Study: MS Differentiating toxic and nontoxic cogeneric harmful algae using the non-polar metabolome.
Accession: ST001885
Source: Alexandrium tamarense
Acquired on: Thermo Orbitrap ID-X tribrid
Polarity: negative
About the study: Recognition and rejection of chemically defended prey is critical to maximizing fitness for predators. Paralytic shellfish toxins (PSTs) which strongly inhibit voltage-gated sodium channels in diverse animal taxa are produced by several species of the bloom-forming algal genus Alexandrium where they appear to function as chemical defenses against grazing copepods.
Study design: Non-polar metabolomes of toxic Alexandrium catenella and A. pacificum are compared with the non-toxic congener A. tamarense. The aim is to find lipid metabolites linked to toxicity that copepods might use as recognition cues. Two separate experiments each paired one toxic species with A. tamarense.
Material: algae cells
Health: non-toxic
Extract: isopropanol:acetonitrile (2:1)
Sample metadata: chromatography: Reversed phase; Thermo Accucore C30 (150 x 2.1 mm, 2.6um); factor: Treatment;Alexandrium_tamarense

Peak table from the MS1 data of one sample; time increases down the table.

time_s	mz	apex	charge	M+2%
212	717.495	3.5e5	1	-
212	877.580	2.6e5	-	-
212	1557.989	2.0e5	1	51
212	705.471	1.7e5	-	-
212	1192.776	1.4e5	-	-
212	743.511	1.0e5	-	-
213	794.507	6.3e5	1	23
213	957.580	6.1e5	1	24
213	849.585	4.6e5	1	-
213	197.808	3.0e5	-	-
213	1551.064	2.6e5	1	47
213	701.500	2.2e5	-	-
213	1842.134	1.4e5	1	-
213	656.484	1.1e5	-	-
213	739.501	2.0e5	1	-
213	467.422	1.6e5	-	-
213	355.321	1.0e5	-	-
215	1495.060	3.6e5	1	63
215	639.438	1.3e5	1	-
215	1634.192	5.8e5	1	48
215	1764.235	4.0e5	1	58
215	894.588	2.9e5	1	41
215	933.580	2.7e5	1	-
215	1504.151	1.8e5	1	45
215	764.546	1.5e5	-	-
215	515.378	1.1e5	-	-
216	972.604	3.1e5	1	18
216	842.561	1.6e5	1	-
216	805.559	6.5e5	1	12
217	1741.138	1.2e5	1	64
217	1629.129	2.5e5	1	56
217	1499.087	2.0e5	1	-
218	731.487	5.0e5	1	12
218	743.487	2.7e5	1	-
218	1494.024	1.7e5	1	50
218	949.533	1.3e5	-	-
218	905.544	5.2e5	1	20
218	804.584	2.2e5	1	-
218	355.019	1.1e5	-	-
218	494.340	1.0e5	-	-
